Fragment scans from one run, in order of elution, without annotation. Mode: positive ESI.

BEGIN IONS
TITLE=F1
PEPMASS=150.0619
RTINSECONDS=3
105.035 999
77.039 159
106.038 53
END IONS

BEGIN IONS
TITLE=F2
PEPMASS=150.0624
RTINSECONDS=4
105.033 999
77.039 182
95.048 57
106.037 56
78.041 41
END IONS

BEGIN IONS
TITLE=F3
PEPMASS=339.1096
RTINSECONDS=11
337.105 999
105.034 167
163.075 144
197.010 76
179.000 72
249.046 48
END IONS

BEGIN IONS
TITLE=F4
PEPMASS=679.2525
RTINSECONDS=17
365.136 999
337.104 612
622.029 247
366.136 212
338.118 82
243.094 55
END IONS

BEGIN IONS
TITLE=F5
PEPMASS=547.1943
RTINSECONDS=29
337.104 999
338.107 195
233.078 124
END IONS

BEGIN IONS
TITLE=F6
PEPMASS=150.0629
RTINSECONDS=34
105.034 999
77.039 250
95.050 90
106.036 65
END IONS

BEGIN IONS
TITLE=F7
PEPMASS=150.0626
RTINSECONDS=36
105.033 999
106.038 125
77.039 123
99.002 75
134.940 48
END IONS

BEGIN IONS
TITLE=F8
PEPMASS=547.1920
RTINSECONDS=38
337.103 999
338.107 196
233.078 159
339.115 40
END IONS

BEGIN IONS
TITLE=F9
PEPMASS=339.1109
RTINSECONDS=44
337.103 999
105.034 182
163.079 98
160.994 93
198.014 89
149.012 53
END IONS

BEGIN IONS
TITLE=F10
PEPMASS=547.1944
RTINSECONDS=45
337.103 999
338.107 175
233.079 115
END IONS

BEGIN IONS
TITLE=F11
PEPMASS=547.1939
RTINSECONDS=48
337.105 999
338.108 232
233.076 120
END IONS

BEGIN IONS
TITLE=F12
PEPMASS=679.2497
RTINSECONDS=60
365.136 999
337.103 383
366.142 169
622.038 143
338.108 128
END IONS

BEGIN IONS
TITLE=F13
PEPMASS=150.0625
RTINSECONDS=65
105.033 999
77.039 163
95.049 82
106.035 56
END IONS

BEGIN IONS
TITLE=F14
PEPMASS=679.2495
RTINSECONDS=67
365.135 999
337.104 557
366.136 262
622.026 152
338.103 123
370.916 47
END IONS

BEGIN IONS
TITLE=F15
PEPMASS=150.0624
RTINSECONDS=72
105.034 999
77.038 253
106.035 44
END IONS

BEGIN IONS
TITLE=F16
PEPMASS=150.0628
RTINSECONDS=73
105.034 999
77.039 314
106.037 169
95.048 116
80.996 41
END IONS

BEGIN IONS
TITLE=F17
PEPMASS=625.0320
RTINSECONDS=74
622.029 999
623.031 196
540.005 133
477.989 43
558.017 43
END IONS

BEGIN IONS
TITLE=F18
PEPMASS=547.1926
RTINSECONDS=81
337.106 999
338.107 196
233.079 111
END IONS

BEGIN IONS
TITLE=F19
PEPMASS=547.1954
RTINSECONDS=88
337.102 999
338.106 226
233.080 129
END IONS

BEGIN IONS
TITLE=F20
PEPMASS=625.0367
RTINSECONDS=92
622.029 999
623.032 191
540.005 122
477.989 49
END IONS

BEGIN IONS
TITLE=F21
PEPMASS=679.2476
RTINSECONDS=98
365.134 999
337.103 646
366.139 201
338.109 141
622.036 109
105.034 50
233.077 49
END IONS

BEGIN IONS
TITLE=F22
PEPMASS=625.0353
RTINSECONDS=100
622.029 999
623.032 192
540.006 126
477.989 50
END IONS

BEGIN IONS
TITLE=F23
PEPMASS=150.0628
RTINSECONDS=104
105.033 999
77.039 312
106.037 90
80.995 44
95.049 44
78.999 43
END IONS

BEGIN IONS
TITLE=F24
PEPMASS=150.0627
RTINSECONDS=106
105.033 999
77.039 238
106.037 146
95.049 90
78.044 62
104.009 57
END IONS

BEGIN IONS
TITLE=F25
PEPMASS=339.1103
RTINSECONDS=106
337.102 999
105.033 179
163.076 121
197.010 99
215.021 52
END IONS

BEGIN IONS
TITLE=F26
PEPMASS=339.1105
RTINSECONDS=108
337.105 999
105.034 232
163.077 123
179.001 47
224.938 41
END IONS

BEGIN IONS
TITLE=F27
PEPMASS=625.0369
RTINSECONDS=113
622.029 999
623.032 199
540.006 118
477.990 46
END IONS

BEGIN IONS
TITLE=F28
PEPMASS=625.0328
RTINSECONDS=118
622.029 999
623.031 196
540.006 126
477.989 48
END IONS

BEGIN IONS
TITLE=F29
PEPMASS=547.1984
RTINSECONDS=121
337.104 999
338.109 154
233.078 114
END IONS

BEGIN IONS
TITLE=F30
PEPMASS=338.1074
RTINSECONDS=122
338.107 999
160.989 514
267.053 291
240.087 284
END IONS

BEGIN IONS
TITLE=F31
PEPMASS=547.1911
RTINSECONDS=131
337.105 999
338.110 207
233.077 180
END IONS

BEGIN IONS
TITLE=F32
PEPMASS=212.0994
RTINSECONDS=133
105.033 999
149.059 478
106.038 136
84.961 75
77.039 73
95.049 73
150.064 68
END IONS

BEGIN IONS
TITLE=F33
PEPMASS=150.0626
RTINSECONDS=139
105.034 999
106.036 127
77.039 124
95.049 106
78.043 50
END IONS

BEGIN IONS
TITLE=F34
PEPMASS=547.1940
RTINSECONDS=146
337.104 999
338.107 152
233.076 119
END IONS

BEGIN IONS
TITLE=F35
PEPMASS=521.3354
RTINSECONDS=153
485.358 999
486.362 306
102.091 283
302.196 167
184.170 79
487.367 48
424.309 40
END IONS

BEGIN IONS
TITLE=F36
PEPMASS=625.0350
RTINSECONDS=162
622.029 999
623.032 200
540.007 121
477.989 42
558.017 40
END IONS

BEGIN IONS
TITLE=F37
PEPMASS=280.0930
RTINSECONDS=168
124.086 999
108.044 615
204.043 552
156.011 464
186.032 364
92.050 277
213.113 211
122.071 100
125.089 78
205.046 54
157.014 53
95.060 50
109.047 45
END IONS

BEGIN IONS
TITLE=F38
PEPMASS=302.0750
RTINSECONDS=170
145.060 999
226.028 532
302.075 507
146.065 436
108.043 252
END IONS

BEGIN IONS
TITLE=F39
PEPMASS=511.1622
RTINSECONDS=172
233.077 999
301.072 588
234.081 150
302.074 80
END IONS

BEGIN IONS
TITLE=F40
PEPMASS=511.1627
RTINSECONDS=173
233.077 999
301.072 477
234.080 118
302.074 88
END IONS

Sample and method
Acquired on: maXis
Run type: blank
Study: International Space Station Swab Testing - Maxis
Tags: International Space Station, ISS, Swabs, Test
Repository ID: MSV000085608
